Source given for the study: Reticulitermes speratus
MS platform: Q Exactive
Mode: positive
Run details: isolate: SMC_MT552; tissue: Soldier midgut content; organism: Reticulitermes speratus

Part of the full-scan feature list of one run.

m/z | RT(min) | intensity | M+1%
249.185 | 2.89 | 2.3e4 | -
1476.149 | 2.92 | 5.9e4 | -
304.304 | 2.92 | 4.9e4 | -
327.953 | 2.92 | 3.0e4 | -
303.217 | 2.92 | 2.7e4 | -
433.842 | 2.92 | 2.7e4 | -
515.809 | 2.92 | 2.3e4 | -
251.047 | 2.92 | 2.2e4 | -
1043.959 | 2.95 | 5.2e4 | -
1044.295 | 2.95 | 4.0e4 | 99
310.207 | 2.95 | 3.3e4 | -
370.887 | 2.95 | 2.5e4 | -
344.243 | 2.95 | 2.4e4 | -
304.312 | 2.95 | 2.3e4 | -
608.090 | 2.95 | 2.2e4 | -
307.977 | 2.99 | 6.5e4 | -
236.977 | 2.99 | 2.6e4 | -
328.011 | 2.99 | 2.2e4 | -
687.202 | 2.99 | 2.1e4 | -
334.960 | 3.02 | 5.0e4 | -
1092.305 | 3.02 | 3.7e4 | -
504.834 | 3.02 | 3.3e4 | -
345.931 | 3.02 | 2.6e4 | -
311.945 | 3.02 | 2.4e4 | -
311.930 | 3.06 | 2.4e4 | -
269.175 | 3.06 | 2.2e4 | -
490.318 | 3.09 | 5.9e4 | -
322.029 | 3.09 | 2.7e4 | -
301.891 | 3.11 | 2.5e4 | -
1107.617 | 3.14 | 3.7e4 | -
1092.638 | 3.14 | 3.2e4 | -
1475.483 | 3.16 | 3.8e4 | -
1106.862 | 3.16 | 3.4e4 | 86
309.164 | 3.16 | 2.7e4 | -
341.884 | 3.16 | 2.6e4 | -
288.947 | 3.16 | 2.2e4 | -
246.152 | 3.19 | 7.1e4 | -
445.212 | 3.19 | 6.9e4 | -
304.177 | 3.19 | 2.7e4 | -
241.216 | 3.19 | 2.4e4 | -
328.915 | 3.22 | 9.9e4 | -
355.876 | 3.22 | 6.3e4 | -
555.354 | 3.22 | 3.8e4 | -
401.764 | 3.22 | 3.7e4 | -
565.363 | 3.22 | 3.1e4 | -
784.490 | 3.22 | 2.3e4 | -
254.212 | 3.26 | 5.1e4 | -
272.222 | 3.26 | 4.8e4 | -
239.128 | 3.26 | 2.6e4 | -
249.206 | 3.29 | 4.4e4 | -
304.290 | 3.32 | 2.3e4 | -
323.957 | 3.36 | 2.2e4 | -
224.956 | 3.41 | 6.7e4 | -
1475.481 | 3.41 | 3.3e4 | -
381.311 | 3.41 | 3.1e4 | -
272.938 | 3.41 | 2.7e4 | -
233.035 | 3.43 | 2.2e4 | -
325.920 | 3.46 | 2.9e4 | -
332.959 | 3.49 | 1.1e5 | -
355.876 | 3.49 | 6.8e4 | -
404.816 | 3.49 | 5.9e4 | -
261.959 | 3.49 | 5.3e4 | -
287.889 | 3.49 | 5.0e4 | -
357.877 | 3.49 | 4.0e4 | -
326.920 | 3.49 | 3.5e4 | -
384.838 | 3.49 | 2.7e4 | -
330.916 | 3.53 | 7.3e4 | -
336.909 | 3.53 | 4.2e4 | -
304.224 | 3.53 | 3.1e4 | -
362.878 | 3.53 | 2.9e4 | -
234.947 | 3.53 | 2.6e4 | -
308.013 | 3.56 | 3.9e4 | -
366.865 | 3.56 | 3.7e4 | -
374.865 | 3.56 | 2.4e4 | -
828.516 | 3.56 | 2.2e4 | -
274.274 | 3.60 | 9.3e4 | -
1271.765 | 3.60 | 4.4e4 | -
433.842 | 3.65 | 2.5e4 | -
225.091 | 3.68 | 9.0e4 | -
316.002 | 3.68 | 2.2e4 | -
293.961 | 3.71 | 4.5e4 | -
304.193 | 3.71 | 2.9e4 | -
794.325 | 3.74 | 2.5e4 | -
247.943 | 3.77 | 1.1e5 | -
379.249 | 3.80 | 4.9e4 | -
1475.481 | 3.83 | 3.0e4 | 205
311.930 | 3.83 | 2.3e4 | -
304.199 | 3.85 | 2.2e4 | -
917.572 | 3.89 | 2.2e4 | -
533.341 | 3.92 | 7.6e4 | -
256.227 | 3.98 | 4.4e4 | -
960.595 | 3.98 | 2.4e4 | -
304.271 | 4.01 | 3.3e4 | -
261.917 | 4.01 | 3.1e4 | -
346.938 | 4.01 | 2.9e4 | -
354.880 | 4.01 | 2.5e4 | -
555.354 | 4.01 | 2.4e4 | -
338.907 | 4.01 | 2.4e4 | -
1398.494 | 4.05 | 3.5e4 | -
453.369 | 4.08 | 5.9e4 | -
